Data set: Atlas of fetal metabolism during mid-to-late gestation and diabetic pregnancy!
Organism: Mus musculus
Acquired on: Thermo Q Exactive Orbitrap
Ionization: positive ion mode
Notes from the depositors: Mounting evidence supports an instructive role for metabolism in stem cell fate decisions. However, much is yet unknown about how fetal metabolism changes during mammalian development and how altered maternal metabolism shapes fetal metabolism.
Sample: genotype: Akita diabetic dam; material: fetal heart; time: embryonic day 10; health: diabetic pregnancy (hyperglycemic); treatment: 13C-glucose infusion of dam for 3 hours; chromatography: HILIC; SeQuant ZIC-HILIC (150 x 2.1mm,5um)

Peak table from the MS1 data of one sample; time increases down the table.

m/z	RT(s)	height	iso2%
162.071	903	1.3e4	-
238.899	903	1.0e4	-
199.997	903	9.2e3	-
378.875	903	8.7e3	-
196.967	903	8.0e3	-
438.841	903	6.8e3	-
161.999	903	6.3e3	-
140.959	903	6.3e3	-
384.906	903	6.2e3	-
198.906	903	4.6e3	-
476.853	903	4.4e3	-
143.155	903	3.9e3	-
119.040	907	4.3e4	-
418.894	907	1.8e4	-
242.908	907	6.9e3	-
220.920	907	6.9e3	-
163.030	907	5.6e3	-
239.015	907	4.2e3	-
120.973	910	6.3e4	12
218.896	910	1.9e4	-
340.916	910	1.7e4	-
180.905	910	1.2e4	-
160.902	910	8.5e3	-
262.907	910	4.7e3	-
296.927	914	2.3e4	-
266.915	914	1.1e4	-
215.974	914	7.0e3	-
180.940	914	5.5e3	-
142.939	914	4.3e3	-
203.956	917	4.7e4	-
195.983	917	2.1e4	-
422.867	917	1.1e4	-
260.913	917	7.9e3	-
344.894	917	6.0e3	-
240.919	917	5.9e3	-
458.887	917	5.3e3	-
200.895	917	5.2e3	-
220.897	917	4.7e3	-
178.969	917	4.6e3	-
186.945	921	1.2e5	13
143.040	921	9.5e4	-
164.931	921	8.9e4	-
162.930	921	6.0e4	-
136.950	921	2.7e4	-
218.949	921	2.5e4	-
406.888	921	1.6e4	-
362.898	921	1.6e4	-
146.926	921	1.0e4	-
244.903	921	9.6e3	-
306.929	921	6.8e3	-
242.879	921	6.7e3	-
528.831	921	6.7e3	-
198.962	921	6.6e3	-
260.881	921	6.3e3	-
79.041	921	5.7e3	-
188.028	921	5.0e3	-
324.861	921	5.0e3	-
102.014	921	4.7e3	-
184.966	921	4.5e3	-
346.882	921	4.1e3	-
202.922	924	1.3e5	-
226.937	924	8.3e4	17
268.894	924	7.8e4	-
186.912	924	4.2e4	-
250.892	924	3.6e4	-
204.923	924	1.7e4	-
362.024	924	1.4e4	-
248.913	924	9.8e3	-
262.939	924	8.7e3	-
284.921	924	8.7e3	-
328.911	924	8.6e3	-
280.912	924	8.0e3	-
424.024	924	7.0e3	-
328.885	924	6.3e3	-
264.934	924	5.8e3	-
290.911	924	4.6e3	-
292.909	928	6.6e4	14
358.881	928	5.0e4	-
308.887	928	4.2e4	-
226.905	928	4.0e4	-
374.858	928	3.3e4	-
398.873	928	3.3e4	-
464.846	928	3.2e4	-
266.898	928	2.6e4	-
414.851	928	2.3e4	-
530.816	928	1.9e4	-
480.822	928	1.3e4	-
402.017	928	1.2e4	-
270.895	928	1.1e4	-
310.913	928	1.0e4	-
352.876	928	8.4e3	-
212.139	928	7.1e3	-
166.047	931	2.5e4	-
182.024	931	2.0e4	-
570.811	931	1.6e4	-
356.898	931	1.5e4	-
546.794	931	1.4e4	-
145.019	931	8.4e3	-
440.878	931	7.8e3	-
159.150	931	7.4e3	-
